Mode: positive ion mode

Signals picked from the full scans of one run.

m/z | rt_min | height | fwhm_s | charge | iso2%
281.050 | 6.16 | 2.7e1 | 5 | - | -
366.119 | 6.16 | 2.8e1 | 3 | - | -
133.930 | 6.16 | 2.8e1 | 18 | - | -
154.965 | 6.17 | 8.3e1 | 50 | - | -
142.986 | 6.18 | 4.0e1 | 6 | - | -
158.000 | 6.18 | 2.6e1 | 5 | - | -
140.990 | 6.19 | 9.7e1 | 7 | - | -
185.981 | 6.19 | 2.4e1 | 4 | - | -
177.052 | 6.23 | 6.3e1 | 44 | - | -
126.966 | 6.24 | 2.9e1 | 6 | - | -
147.934 | 6.26 | 7.5e1 | 5 | - | -
186.969 | 6.27 | 9.0e1 | 4 | - | -
543.203 | 6.27 | 4.4e1 | 3 | - | -
157.999 | 6.27 | 2.3e1 | 5 | - | -
149.024 | 6.28 | 3.8e1 | 6 | - | -
126.970 | 6.29 | 2.8e1 | 4 | - | -
125.964 | 6.31 | 7.1e1 | 107 | - | -
108.962 | 6.31 | 2.8e1 | 50 | - | -
124.960 | 6.31 | 2.5e1 | 14 | - | -
397.037 | 6.32 | 8.9e1 | 3 | - | -
116.966 | 6.32 | 3.0e1 | 9 | - | -
187.923 | 6.32 | 3.0e1 | 9 | - | -
186.949 | 6.33 | 3.6e1 | 4 | - | -
182.962 | 6.34 | 4.9e1 | 4 | - | -
133.976 | 6.34 | 3.7e1 | 4 | - | -
153.960 | 6.34 | 2.9e1 | 6 | - | -
106.908 | 6.34 | 2.5e1 | 6 | - | -
126.966 | 6.35 | 3.2e1 | 23 | - | -
186.976 | 6.36 | 7.8e1 | 2 | - | -
142.989 | 6.36 | 3.9e1 | 7 | - | -
693.265 | 6.36 | 3.0e1 | 3 | - | -
269.127 | 6.38 | 2.7e1 | 7 | - | -
135.969 | 6.38 | 2.9e1 | 20 | - | -
603.124 | 6.40 | 2.7e1 | 3 | - | -
211.165 | 6.40 | 2.5e1 | 2 | - | -
601.136 | 6.41 | 4.4e1 | 6 | - | -
174.953 | 6.41 | 2.7e1 | 4 | - | -
178.989 | 6.42 | 5.5e1 | 46 | - | -
133.929 | 6.43 | 3.3e1 | 40 | - | -
135.928 | 6.43 | 2.5e1 | 7 | - | -
114.959 | 6.44 | 3.9e1 | 18 | - | -
128.950 | 6.44 | 3.9e1 | 9 | - | -
158.959 | 6.45 | 1.0e2 | 4 | - | -
130.965 | 6.45 | 4.2e1 | 16 | - | -
153.958 | 6.45 | 2.4e1 | 9 | - | -
119.958 | 6.47 | 3.0e1 | 52 | - | -
174.957 | 6.48 | 2.4e1 | 3 | - | -
297.078 | 6.49 | 3.6e1 | 6 | - | -
128.948 | 6.49 | 2.7e1 | 2 | - | -
154.965 | 6.51 | 7.5e1 | 9 | - | -
111.519 | 6.51 | 3.1e1 | 7 | - | -
102.093 | 6.52 | 2.4e1 | 5 | - | -
137.965 | 6.54 | 5.6e1 | 5 | - | -
142.985 | 6.54 | 4.7e1 | 7 | - | -
182.961 | 6.55 | 6.8e1 | 10 | - | -
102.506 | 6.55 | 3.5e1 | 52 | - | -
186.979 | 6.57 | 7.4e1 | 12 | - | -
124.960 | 6.57 | 2.3e1 | 6 | - | -
212.161 | 6.58 | 3.7e1 | 3 | - | -
141.984 | 6.59 | 3.1e1 | 16 | - | -
153.958 | 6.59 | 3.0e1 | 14 | - | -
149.022 | 6.60 | 4.2e1 | 17 | - | -
140.993 | 6.62 | 9.2e1 | 23 | - | -
357.127 | 6.62 | 9.0e1 | 4 | - | -
663.261 | 6.63 | 8.4e1 | 4 | - | -
114.960 | 6.63 | 4.0e1 | 4 | - | -
100.960 | 6.64 | 3.2e1 | 10 | - | -
102.091 | 6.65 | 2.9e1 | 24 | - | -
647.267 | 6.66 | 8.5e1 | 4 | 1 | -
187.924 | 6.66 | 2.6e1 | 16 | - | -
149.024 | 6.66 | 4.1e1 | 2 | - | -
158.001 | 6.67 | 2.5e1 | 10 | - | -
128.951 | 6.71 | 3.5e1 | 16 | - | -
116.965 | 6.71 | 2.9e1 | 8 | - | -
125.963 | 6.71 | 5.8e1 | 4 | - | -
297.079 | 6.72 | 4.2e1 | 7 | - | -
149.931 | 6.76 | 9.4e1 | 107 | - | -
139.986 | 6.77 | 7.9e1 | 72 | - | -
186.955 | 6.78 | 5.6e1 | 5 | - | -
141.986 | 6.78 | 2.5e1 | 3 | - | -
116.969 | 6.80 | 2.4e1 | 5 | - | -
100.955 | 6.83 | 3.5e1 | 5 | - | -
633.255 | 6.83 | 3.2e1 | 4 | - | -
114.957 | 6.84 | 4.4e1 | 42 | - | -
111.519 | 6.84 | 2.9e1 | 3 | - | -
602.306 | 6.85 | 3.1e1 | 3 | - | -
209.115 | 6.85 | 2.4e1 | 5 | - | -
149.022 | 6.86 | 3.9e1 | 18 | - | -
119.958 | 6.86 | 3.3e1 | 26 | - | -
141.979 | 6.87 | 3.4e1 | 4 | - | -
156.987 | 6.87 | 2.5e1 | 15 | - | -
108.514 | 6.88 | 3.0e1 | 71 | - | -
416.242 | 6.88 | 2.8e1 | 3 | - | -
133.931 | 6.88 | 2.4e1 | 4 | - | -
177.052 | 6.92 | 5.7e1 | 25 | - | -
128.953 | 6.92 | 3.8e1 | 9 | - | -
156.985 | 6.93 | 2.5e1 | 8 | - | -
137.963 | 6.93 | 7.2e1 | 86 | - | -
111.521 | 6.93 | 2.7e1 | 6 | - | -
141.958 | 6.94 | 6.5e1 | 25 | - | -
